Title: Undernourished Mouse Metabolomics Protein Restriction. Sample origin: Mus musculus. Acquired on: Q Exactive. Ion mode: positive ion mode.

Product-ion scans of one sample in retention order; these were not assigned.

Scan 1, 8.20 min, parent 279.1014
- 67.056 : 412
- 81.072 : 365
- 95.088 : 235
- 124.090 : 328
- 149.028 : 3181
- 173.057 : 482
- 201.052 : 2404
- 204.050 : 302
- 219.063 : 3425
- 279.101 : 10000

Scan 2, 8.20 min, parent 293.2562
- 55.056 : 1236
- 67.056 : 8379
- 69.072 : 1204
- 79.056 : 1002
- 81.072 : 9126
- 95.088 : 10000
- 109.104 : 3289
- 123.120 : 1448
- 261.228 : 1042
- 293.256 : 2196

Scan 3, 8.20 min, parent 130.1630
- 57.072 : 873
- 70.067 : 207
- 74.026 : 317
- 74.098 : 1213
- 78.001 : 702
- 87.007 : 3169
- 88.115 : 4158
- 96.012 : 198
- 113.967 : 656
- 130.163 : 10000

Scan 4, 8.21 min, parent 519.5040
- 57.072 : 773
- 58.067 : 717
- 67.056 : 859
- 79.056 : 714
- 81.072 : 4722
- 84.083 : 1719
- 95.088 : 1270
- 123.120 : 8535
- 446.412 : 2590
- 519.503 : 10000

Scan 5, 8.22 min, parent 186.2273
- 57.072 : 982
- 74.098 : 573
- 100.970 : 523
- 115.957 : 370
- 116.955 : 477
- 117.963 : 331
- 118.971 : 1057
- 119.979 : 1238
- 130.163 : 1639
- 186.227 : 10000

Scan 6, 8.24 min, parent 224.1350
- 56.944 : 2108
- 93.073 : 7285
- 97.972 : 2092
- 113.967 : 10000
- 121.068 : 2271
- 131.978 : 2196
- 141.963 : 5371
- 159.974 : 6533
- 165.059 : 3696
- 224.135 : 9302

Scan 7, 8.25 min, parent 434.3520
- 81.072 : 1083
- 121.069 : 902
- 136.056 : 2400
- 137.064 : 6367
- 138.072 : 1998
- 163.080 : 912
- 177.096 : 4307
- 398.329 : 2076
- 416.340 : 10000
- 434.350 : 1141

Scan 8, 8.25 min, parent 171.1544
- 55.056 : 1997
- 72.046 : 10000
- 83.088 : 2482
- 89.074 : 8667
- 105.028 : 294
- 149.140 : 374
- 150.812 : 336
- 171.154 : 9497

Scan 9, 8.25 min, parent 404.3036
- 95.088 : 871
- 105.073 : 1131
- 122.076 : 1118
- 123.084 : 1082
- 150.072 : 2124
- 151.080 : 10000
- 152.088 : 1082
- 191.112 : 2064
- 386.293 : 1233
- 404.304 : 7061

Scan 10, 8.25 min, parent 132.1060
- 69.072 : 490
- 72.083 : 206
- 86.099 : 10000
- 88.007 : 3391
- 89.004 : 2007
- 97.012 : 874
- 98.010 : 784
- 115.967 : 551
- 117.963 : 320
- 132.106 : 330

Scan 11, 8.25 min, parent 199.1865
- 55.056 : 568
- 72.047 : 821
- 74.099 : 10000
- 83.088 : 620
- 100.079 : 2510
- 146.922 : 442
- 158.159 : 1151
- 199.187 : 3081

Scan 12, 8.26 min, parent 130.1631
- 57.072 : 1093
- 74.026 : 265
- 74.099 : 1096
- 78.001 : 896
- 84.083 : 220
- 87.007 : 3850
- 88.115 : 4497
- 96.012 : 211
- 113.967 : 818
- 130.163 : 10000

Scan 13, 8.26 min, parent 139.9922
- 55.031 : 1169
- 57.937 : 1659
- 58.067 : 10000
- 63.902 : 535
- 69.072 : 1097
- 70.067 : 1735
- 72.083 : 1101
- 83.063 : 3901
- 116.975 : 6362

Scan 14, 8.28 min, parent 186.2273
- 57.072 : 1194
- 74.099 : 504
- 100.970 : 383
- 116.955 : 318
- 116.976 : 323
- 117.963 : 342
- 118.971 : 757
- 119.979 : 909
- 130.163 : 2095
- 186.227 : 10000

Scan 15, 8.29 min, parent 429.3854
- 69.072 : 618
- 81.072 : 305
- 95.088 : 388
- 102.045 : 239
- 109.104 : 333
- 119.089 : 424
- 137.100 : 1077
- 149.100 : 1750
- 165.096 : 10000
- 280.841 : 240

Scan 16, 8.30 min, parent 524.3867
- 57.072 : 275
- 60.083 : 1497
- 71.075 : 441
- 86.099 : 4800
- 98.987 : 247
- 104.110 : 10000
- 125.003 : 2416
- 184.079 : 8896
- 506.374 : 743
- 524.386 : 3865

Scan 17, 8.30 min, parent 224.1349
- 56.944 : 2412
- 79.056 : 2238
- 93.073 : 6162
- 97.972 : 2615
- 113.967 : 10000
- 121.068 : 2339
- 141.963 : 4814
- 159.974 : 4429
- 165.059 : 3765
- 224.134 : 8540

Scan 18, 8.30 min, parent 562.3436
- 60.083 : 345
- 83.866 : 304
- 84.972 : 275
- 86.099 : 2216
- 104.110 : 10000
- 109.061 : 258
- 503.269 : 2261
- 562.344 : 1880

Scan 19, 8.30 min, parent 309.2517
- 67.056 : 3447
- 71.088 : 4775
- 79.056 : 3396
- 81.072 : 4463
- 93.073 : 5200
- 99.083 : 5278
- 107.089 : 3203
- 135.121 : 3259
- 179.148 : 10000
- 277.224 : 4963

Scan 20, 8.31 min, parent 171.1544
- 55.056 : 1891
- 72.046 : 9849
- 83.088 : 2286
- 89.073 : 9517
- 98.104 : 317
- 100.115 : 496
- 141.069 : 347
- 171.154 : 10000

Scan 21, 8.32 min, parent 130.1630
- 57.072 : 891
- 74.026 : 254
- 74.098 : 1036
- 78.001 : 854
- 84.083 : 172
- 87.007 : 3130
- 88.115 : 4463
- 96.012 : 231
- 113.967 : 647
- 130.163 : 10000

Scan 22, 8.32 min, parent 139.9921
- 55.031 : 872
- 57.937 : 1361
- 58.067 : 10000
- 69.072 : 1327
- 70.067 : 2360
- 72.083 : 646
- 83.063 : 2837
- 97.079 : 819
- 116.975 : 4395
- 136.042 : 512

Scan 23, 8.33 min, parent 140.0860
- 58.031 : 1859
- 58.067 : 3701
- 70.067 : 790
- 83.063 : 1085
- 97.079 : 807
- 98.074 : 10000
- 99.058 : 1967
- 116.975 : 1973
- 122.075 : 4648
- 140.086 : 4841

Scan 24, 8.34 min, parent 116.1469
- 58.067 : 196
- 70.067 : 312
- 72.083 : 604
- 74.099 : 4656
- 75.057 : 214
- 81.072 : 199
- 98.099 : 1262
- 100.042 : 144
- 100.115 : 204
- 116.147 : 10000

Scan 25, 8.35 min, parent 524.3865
- 57.072 : 331
- 60.083 : 1324
- 71.075 : 489
- 71.088 : 238
- 86.099 : 4421
- 104.110 : 10000
- 125.004 : 2279
- 184.079 : 9336
- 506.375 : 770
- 524.386 : 3921

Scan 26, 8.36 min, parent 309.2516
- 67.056 : 3447
- 71.088 : 2544
- 79.057 : 2634
- 81.036 : 2620
- 81.072 : 4148
- 93.073 : 3381
- 99.083 : 2803
- 151.116 : 2781
- 179.148 : 2534
- 277.224 : 10000

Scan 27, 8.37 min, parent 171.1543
- 55.056 : 2037
- 72.046 : 10000
- 83.088 : 3210
- 89.074 : 8984
- 100.115 : 395
- 113.004 : 330
- 171.154 : 9238

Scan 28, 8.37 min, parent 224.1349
- 56.944 : 2208
- 72.939 : 2096
- 79.056 : 2260
- 93.073 : 6523
- 97.972 : 2622
- 113.967 : 10000
- 141.963 : 5000
- 159.974 : 6245
- 165.059 : 3479
- 224.134 : 9380

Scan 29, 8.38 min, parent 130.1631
- 57.072 : 847
- 74.026 : 262
- 74.098 : 1136
- 78.001 : 500
- 86.099 : 185
- 87.007 : 2644
- 88.115 : 4241
- 96.012 : 252
- 113.967 : 548
- 130.163 : 10000

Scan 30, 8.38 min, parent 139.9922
- 55.031 : 1141
- 57.937 : 1484
- 58.067 : 10000
- 69.072 : 1489
- 70.067 : 2388
- 72.083 : 480
- 72.991 : 486
- 83.063 : 4146
- 97.079 : 698
- 116.975 : 5620

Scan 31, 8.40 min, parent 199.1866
- 57.072 : 531
- 72.047 : 1227
- 74.099 : 10000
- 83.088 : 1151
- 100.079 : 2644
- 113.117 : 453
- 137.117 : 451
- 159.826 : 480
- 199.186 : 2856

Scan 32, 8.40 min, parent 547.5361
- 57.072 : 758
- 58.067 : 775
- 69.072 : 792
- 81.072 : 4507
- 84.083 : 2169
- 95.088 : 1672
- 123.120 : 8862
- 133.028 : 768
- 474.445 : 1783
- 547.535 : 10000

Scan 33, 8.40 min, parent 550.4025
- 60.083 : 1547
- 86.099 : 4609
- 104.110 : 10000
- 125.004 : 2725
- 184.079 : 8848
- 278.910 : 696
- 479.080 : 776
- 550.405 : 3459

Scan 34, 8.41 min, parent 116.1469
- 57.072 : 140
- 60.046 : 196
- 70.067 : 394
- 72.083 : 188
- 74.099 : 4912
- 81.072 : 195
- 98.099 : 1278
- 100.115 : 181
- 116.147 : 10000

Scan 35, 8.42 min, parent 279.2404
- 67.056 : 3530
- 81.072 : 5019
- 95.088 : 3701
- 109.105 : 1986
- 123.120 : 964
- 149.028 : 6641
- 173.057 : 1510
- 201.052 : 6920
- 219.063 : 10000
- 279.240 : 1172

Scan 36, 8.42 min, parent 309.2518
- 67.056 : 3076
- 69.072 : 4001
- 79.056 : 3347
- 81.036 : 4858
- 81.072 : 4045
- 93.072 : 2859
- 95.052 : 2356
- 105.073 : 2137
- 107.088 : 2262
- 277.224 : 10000

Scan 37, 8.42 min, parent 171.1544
- 54.001 : 241
- 55.056 : 1952
- 72.046 : 10000
- 83.088 : 2225
- 89.074 : 8394
- 100.115 : 512
- 108.080 : 258
- 136.958 : 281
- 171.154 : 7900

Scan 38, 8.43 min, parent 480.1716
- 73.049 : 2944
- 91.060 : 1729
- 167.060 : 1710
- 223.070 : 6772
- 225.049 : 10000
- 227.029 : 1298
- 283.039 : 1541
- 297.091 : 2489
- 299.070 : 7666
- 355.079 : 1805

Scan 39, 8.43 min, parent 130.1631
- 57.072 : 963
- 74.026 : 298
- 74.099 : 1141
- 78.001 : 467
- 84.083 : 190
- 87.007 : 2583
- 88.115 : 4441
- 113.967 : 440
- 130.163 : 10000

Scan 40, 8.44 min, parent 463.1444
- 73.049 : 3025
- 91.060 : 2529
- 167.060 : 2046
- 223.070 : 6499
- 225.049 : 10000
- 227.028 : 1493
- 267.008 : 1694
- 283.040 : 1786
- 299.071 : 8320
- 355.077 : 1858

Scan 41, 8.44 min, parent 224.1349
- 56.944 : 2131
- 72.939 : 2213
- 93.073 : 6021
- 97.972 : 2593
- 113.967 : 10000
- 131.978 : 1801
- 141.963 : 3535
- 159.974 : 4768
- 165.060 : 2764
- 224.135 : 8550

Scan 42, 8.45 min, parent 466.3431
- 55.056 : 925
- 69.072 : 851
- 84.083 : 1824
- 151.080 : 10000
- 155.014 : 1021
- 294.324 : 7417
- 312.335 : 4116
- 431.364 : 1027
- 448.332 : 2703
- 466.342 : 5698

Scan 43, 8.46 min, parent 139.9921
- 55.031 : 890
- 57.937 : 1201
- 58.067 : 10000
- 69.072 : 798
- 70.067 : 2084
- 72.083 : 918
- 83.063 : 3059
- 97.079 : 742
- 116.975 : 2610

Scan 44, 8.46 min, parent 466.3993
- 55.056 : 936
- 69.072 : 828
- 84.083 : 2173
- 95.088 : 907
- 123.084 : 690
- 151.080 : 10000
- 155.015 : 768
- 294.324 : 8022
- 312.334 : 3865
- 448.330 : 2793

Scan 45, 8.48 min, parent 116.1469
- 55.056 : 121
- 57.072 : 198
- 60.046 : 158
- 70.067 : 425
- 72.083 : 391
- 74.099 : 4580
- 81.072 : 203
- 98.099 : 1356
- 100.115 : 161
- 116.147 : 10000

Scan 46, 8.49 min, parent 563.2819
- 415.203 : 312
- 429.220 : 350
- 430.228 : 627
- 431.236 : 1036
- 445.252 : 1052
- 459.267 : 357
- 489.242 : 480
- 503.259 : 424
- 504.266 : 1074
- 563.281 : 10000

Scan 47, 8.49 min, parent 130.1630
- 57.072 : 1085
- 72.083 : 155
- 74.099 : 1108
- 78.001 : 583
- 84.083 : 159
- 86.099 : 218
- 87.007 : 2051
- 88.115 : 4226
- 113.967 : 359
- 130.163 : 10000

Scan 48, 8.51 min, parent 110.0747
- 68.052 : 550
- 69.047 : 1584
- 72.939 : 358
- 78.001 : 2054
- 83.063 : 421
- 87.007 : 7871
- 88.007 : 511
- 93.048 : 375
- 96.012 : 569
- 110.075 : 10000

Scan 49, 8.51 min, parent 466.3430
- 55.056 : 1048
- 58.067 : 725
- 69.072 : 797
- 84.083 : 2742
- 151.079 : 1376
- 155.015 : 821
- 294.324 : 10000
- 312.335 : 4302
- 448.332 : 2698
- 466.343 : 5547

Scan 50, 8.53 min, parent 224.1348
- 56.944 : 2363
- 79.057 : 1986
- 93.073 : 5576
- 97.972 : 2231
- 113.967 : 10000
- 131.978 : 2391
- 141.963 : 5586
- 159.974 : 5942
- 165.059 : 2715
- 224.135 : 7627

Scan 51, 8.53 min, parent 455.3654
- 69.072 : 788
- 83.088 : 742
- 95.088 : 1270
- 107.088 : 1182
- 109.105 : 811
- 175.080 : 999
- 289.190 : 832
- 315.204 : 682
- 315.240 : 1021
- 455.365 : 10000

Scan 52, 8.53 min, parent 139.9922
- 55.031 : 1617
- 57.937 : 556
- 58.067 : 10000
- 69.072 : 1411
- 70.067 : 1913
- 72.083 : 994
- 83.063 : 3479
- 97.079 : 665
- 112.033 : 578
- 116.975 : 3630

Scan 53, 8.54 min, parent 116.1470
- 57.072 : 159
- 60.046 : 129
- 70.067 : 334
- 71.087 : 160
- 72.083 : 338
- 74.099 : 4702
- 81.072 : 119
- 98.099 : 1379
- 100.115 : 179
- 116.147 : 10000

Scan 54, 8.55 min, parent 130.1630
- 57.072 : 1099
- 74.025 : 135
- 74.099 : 1182
- 78.001 : 475
- 84.083 : 136
- 86.099 : 183
- 87.007 : 1895
- 88.115 : 4287
- 113.967 : 353
- 130.163 : 10000

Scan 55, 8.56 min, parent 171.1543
- 55.056 : 2634
- 72.046 : 9995
- 83.088 : 2607
- 89.073 : 10000
- 100.115 : 768
- 117.971 : 333
- 171.154 : 9580

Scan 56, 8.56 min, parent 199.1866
- 55.056 : 1088
- 68.882 : 502
- 72.047 : 904
- 74.099 : 10000
- 83.088 : 522
- 100.078 : 2788
- 155.880 : 519
- 158.158 : 1220
- 199.186 : 2551

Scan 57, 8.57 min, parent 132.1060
- 69.072 : 714
- 72.083 : 555
- 86.099 : 10000
- 88.007 : 1816
- 88.024 : 270
- 89.005 : 1631
- 97.012 : 643
- 98.010 : 556
- 132.106 : 483

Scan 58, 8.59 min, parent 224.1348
- 56.944 : 2122
- 93.073 : 5400
- 97.971 : 2097
- 113.967 : 10000
- 121.068 : 1840
- 131.978 : 2100
- 141.963 : 5532
- 159.974 : 5835
- 165.059 : 2292
- 224.134 : 6406

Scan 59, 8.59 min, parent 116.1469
- 60.046 : 103
- 70.067 : 413
- 71.088 : 110
- 72.083 : 300
- 74.099 : 4712
- 81.072 : 170
- 98.099 : 1495
- 100.115 : 179
- 116.147 : 10000

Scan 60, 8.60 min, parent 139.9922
- 55.031 : 845
- 57.937 : 1076
- 58.067 : 10000
- 69.072 : 1284
- 70.067 : 2013
- 72.083 : 848
- 83.063 : 3098
- 97.079 : 643
- 116.975 : 2808
- 123.095 : 813

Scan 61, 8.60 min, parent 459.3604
- 55.056 : 1271
- 67.056 : 1189
- 69.072 : 1605
- 81.072 : 1324
- 95.088 : 1924
- 109.104 : 1182
- 149.101 : 1804
- 165.096 : 10000
- 205.128 : 1342
- 441.350 : 2297

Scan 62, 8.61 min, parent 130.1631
- 57.072 : 925
- 74.026 : 236
- 74.099 : 1168
- 78.001 : 373
- 84.083 : 116
- 86.099 : 189
- 87.007 : 1836
- 88.115 : 4270
- 113.967 : 289
- 130.163 : 10000

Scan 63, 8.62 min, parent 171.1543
- 55.056 : 2150
- 72.046 : 10000
- 83.088 : 2393
- 89.073 : 8560
- 100.115 : 606
- 109.940 : 330
- 126.155 : 287
- 171.154 : 9062

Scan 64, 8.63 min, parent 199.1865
- 55.056 : 848
- 72.047 : 1186
- 74.099 : 10000
- 83.088 : 844
- 89.998 : 470
- 100.079 : 2043
- 131.147 : 477
- 158.158 : 1009
- 199.186 : 3745

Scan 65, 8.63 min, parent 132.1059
- 69.072 : 520
- 72.083 : 379
- 86.099 : 10000
- 88.007 : 1559
- 89.004 : 1126
- 97.012 : 1155
- 98.010 : 442
- 115.967 : 264
- 132.106 : 459

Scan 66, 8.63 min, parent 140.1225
- 55.031 : 1246
- 57.937 : 659
- 58.067 : 10000
- 69.072 : 1337
- 70.067 : 1663
- 72.083 : 948
- 83.063 : 3533
- 96.084 : 507
- 116.975 : 3833
- 123.095 : 544

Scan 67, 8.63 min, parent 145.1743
- 62.931 : 4114
- 72.083 : 206
- 100.078 : 345
- 100.115 : 3521
- 103.959 : 459
- 121.970 : 10000
- 128.074 : 239

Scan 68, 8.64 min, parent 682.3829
- 57.072 : 3975
- 83.052 : 4482
- 147.121 : 2976
- 337.033 : 4519
- 393.097 : 1742
- 469.131 : 1180
- 525.196 : 1938
- 581.260 : 4614
- 637.323 : 10000
- 682.378 : 1114

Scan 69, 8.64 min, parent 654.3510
- 57.072 : 4270
- 83.051 : 3911
- 147.121 : 3486
- 239.053 : 786
- 337.033 : 4375
- 393.097 : 2075
- 469.132 : 980
- 525.195 : 1654
- 581.259 : 4905
- 637.323 : 10000

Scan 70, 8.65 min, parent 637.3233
- 57.072 : 5962
- 83.052 : 6108
- 147.121 : 4275
- 175.021 : 1116
- 239.055 : 1091
- 337.033 : 5947
- 393.097 : 1636
- 525.195 : 2507
- 581.259 : 10000
- 637.324 : 4202

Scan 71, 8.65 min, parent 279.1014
- 67.056 : 240
- 81.072 : 435
- 95.052 : 344
- 124.090 : 264
- 149.028 : 3091
- 173.056 : 782
- 201.052 : 3025
- 204.049 : 429
- 219.063 : 3752
- 279.101 : 10000

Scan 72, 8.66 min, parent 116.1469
- 57.072 : 94
- 60.046 : 94
- 70.067 : 289
- 71.088 : 122
- 72.083 : 176
- 74.099 : 4507
- 81.072 : 229
- 98.099 : 1831
- 100.115 : 168
- 116.147 : 10000

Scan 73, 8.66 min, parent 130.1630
- 57.072 : 978
- 74.099 : 1028
- 78.001 : 450
- 84.083 : 155
- 86.099 : 192
- 87.007 : 2070
- 88.115 : 4409
- 96.012 : 119
- 113.967 : 405
- 130.163 : 10000

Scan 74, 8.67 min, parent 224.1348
- 56.944 : 2091
- 93.073 : 4114
- 97.972 : 2496
- 113.967 : 10000
- 131.978 : 1733
- 141.963 : 3567
- 155.979 : 1770
- 159.974 : 4111
- 165.059 : 1820
- 224.134 : 5884

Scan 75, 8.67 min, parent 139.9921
- 55.031 : 1074
- 58.067 : 10000
- 69.072 : 1053
- 70.067 : 2228
- 72.083 : 795
- 83.063 : 3792
- 97.079 : 817
- 116.975 : 2451
- 120.917 : 464
- 123.095 : 781

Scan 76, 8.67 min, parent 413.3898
- 69.072 : 928
- 71.087 : 772
- 81.072 : 1262
- 95.088 : 1037
- 97.068 : 10000
- 109.068 : 7939
- 123.084 : 1052
- 249.160 : 718
- 385.770 : 805
- 413.390 : 6875

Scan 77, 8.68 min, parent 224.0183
- 56.944 : 1956
- 93.073 : 3606
- 97.972 : 2460
- 113.967 : 10000
- 131.978 : 1775
- 141.963 : 4060
- 155.979 : 1908
- 159.974 : 5469
- 165.059 : 1899
- 200.978 : 1733

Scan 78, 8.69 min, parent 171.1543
- 55.056 : 1866
- 72.046 : 10000
- 81.060 : 361
- 83.088 : 3232
- 89.073 : 8706
- 100.115 : 855
- 171.154 : 9116

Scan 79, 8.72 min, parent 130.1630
- 57.072 : 1066
- 74.026 : 153
- 74.099 : 1243
- 78.001 : 271
- 84.083 : 131
- 86.099 : 139
- 87.007 : 1254
- 88.115 : 4333
- 113.967 : 343
- 130.163 : 10000

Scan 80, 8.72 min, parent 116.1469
- 55.056 : 194
- 57.072 : 182
- 60.046 : 125
- 70.067 : 347
- 71.088 : 168
- 72.083 : 266
- 74.099 : 5273
- 81.072 : 217
- 98.099 : 1943
- 116.147 : 10000

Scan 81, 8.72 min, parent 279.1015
- 67.056 : 260
- 81.072 : 238
- 92.052 : 285
- 124.090 : 382
- 149.027 : 2432
- 173.056 : 575
- 201.052 : 3074
- 204.049 : 306
- 219.063 : 3638
- 279.101 : 10000

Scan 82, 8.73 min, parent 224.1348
- 56.944 : 2761
- 72.939 : 2316
- 93.073 : 4097
- 97.972 : 3286
- 113.967 : 10000
- 131.978 : 2332
- 141.963 : 6904
- 159.974 : 6934
- 200.978 : 2505
- 224.135 : 6167

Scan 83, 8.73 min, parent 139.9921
- 55.031 : 1295
- 57.937 : 819
- 58.067 : 10000
- 69.072 : 1117
- 70.067 : 2147
- 72.083 : 961
- 83.063 : 4846
- 98.087 : 848
- 116.975 : 1659
- 123.095 : 776

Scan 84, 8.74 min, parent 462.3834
- 81.072 : 611
- 121.068 : 595
- 136.092 : 1106
- 137.100 : 1172
- 164.088 : 3108
- 165.096 : 10000
- 205.128 : 750
- 426.360 : 1479
- 444.372 : 4817
- 462.384 : 947

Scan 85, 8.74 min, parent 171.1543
- 50.019 : 265
- 55.056 : 1913
- 72.046 : 9897
- 83.088 : 2832
- 89.073 : 8613
- 100.115 : 934
- 171.154 : 10000

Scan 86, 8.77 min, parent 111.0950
- 69.047 : 142
- 70.067 : 1602
- 83.063 : 185
- 88.007 : 380
- 93.047 : 348
- 97.012 : 122
- 111.095 : 10000

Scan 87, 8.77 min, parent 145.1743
- 55.056 : 273
- 62.931 : 4043
- 72.083 : 316
- 100.079 : 275
- 100.115 : 4138
- 103.958 : 478
- 121.970 : 10000
- 128.074 : 235
- 131.966 : 255

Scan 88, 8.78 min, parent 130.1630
- 57.072 : 1057
- 72.083 : 122
- 74.026 : 199
- 74.099 : 1110
- 78.001 : 345
- 84.083 : 172
- 87.007 : 1375
- 88.115 : 3884
- 113.967 : 291
- 130.163 : 10000

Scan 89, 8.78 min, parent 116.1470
- 55.056 : 130
- 60.046 : 206
- 70.067 : 566
- 71.088 : 151
- 72.083 : 338
- 74.099 : 4634
- 81.072 : 320
- 98.099 : 2295
- 100.115 : 203
- 116.147 : 10000

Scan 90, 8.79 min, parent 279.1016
- 67.056 : 419
- 81.072 : 693
- 88.938 : 278
- 95.088 : 427
- 149.028 : 3064
- 173.056 : 831
- 201.052 : 3254
- 219.063 : 4255
- 245.990 : 256
- 279.101 : 10000

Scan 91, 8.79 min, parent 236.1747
- 56.051 : 3376
- 65.883 : 682
- 77.044 : 678
- 86.099 : 4167
- 87.102 : 2296
- 104.074 : 10000
- 105.076 : 820
- 133.108 : 1249
- 171.125 : 1501
- 236.174 : 3508

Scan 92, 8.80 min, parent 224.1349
- 56.944 : 2659
- 93.073 : 3308
- 97.972 : 2402
- 113.967 : 10000
- 141.963 : 5249
- 155.979 : 2588
- 159.974 : 7075
- 165.060 : 2385
- 200.978 : 2773
- 224.135 : 4971

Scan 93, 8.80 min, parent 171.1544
- 55.056 : 2162
- 72.047 : 10000
- 76.949 : 301
- 83.088 : 2820
- 89.074 : 9897
- 100.115 : 1027
- 171.154 : 9800

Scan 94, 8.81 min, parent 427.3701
- 55.056 : 1097
- 57.072 : 746
- 69.072 : 3542
- 81.072 : 872
- 83.088 : 1046
- 137.100 : 927
- 149.101 : 990
- 165.096 : 10000
- 205.128 : 1086
- 427.369 : 1367

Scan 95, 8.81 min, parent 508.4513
- 55.056 : 608
- 69.072 : 2062
- 81.072 : 688
- 83.088 : 917
- 149.101 : 642
- 163.117 : 531
- 165.096 : 9312
- 191.112 : 683
- 205.127 : 1194
- 427.369 : 10000

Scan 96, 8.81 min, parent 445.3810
- 55.056 : 1415
- 57.072 : 901
- 69.072 : 3042
- 81.072 : 1133
- 83.088 : 1562
- 97.104 : 807
- 149.100 : 1356
- 165.096 : 10000
- 205.128 : 1438
- 427.369 : 3020

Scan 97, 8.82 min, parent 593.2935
- 70.028 : 555
- 99.048 : 584
- 119.048 : 565
- 161.920 : 581
- 376.658 : 648
- 384.304 : 770
- 441.143 : 637
- 445.213 : 1293
- 533.270 : 1564
- 593.292 : 10000

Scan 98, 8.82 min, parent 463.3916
- 55.056 : 1028
- 69.072 : 3540
- 81.072 : 895
- 83.088 : 1440
- 137.100 : 721
- 149.100 : 1025
- 165.096 : 10000
- 191.112 : 1001
- 205.128 : 1237
- 427.369 : 4951

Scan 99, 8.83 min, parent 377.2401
- 52.953 : 388
- 57.072 : 10000
- 59.909 : 384
- 97.067 : 499
- 98.004 : 531
- 100.079 : 1913
- 156.143 : 9731
- 349.048 : 610

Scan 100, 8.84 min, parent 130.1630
- 57.072 : 1047
- 70.067 : 131
- 74.099 : 1068
- 78.001 : 246
- 84.083 : 166
- 86.099 : 155
- 87.007 : 1097
- 88.115 : 4194
- 113.967 : 287
- 130.163 : 10000
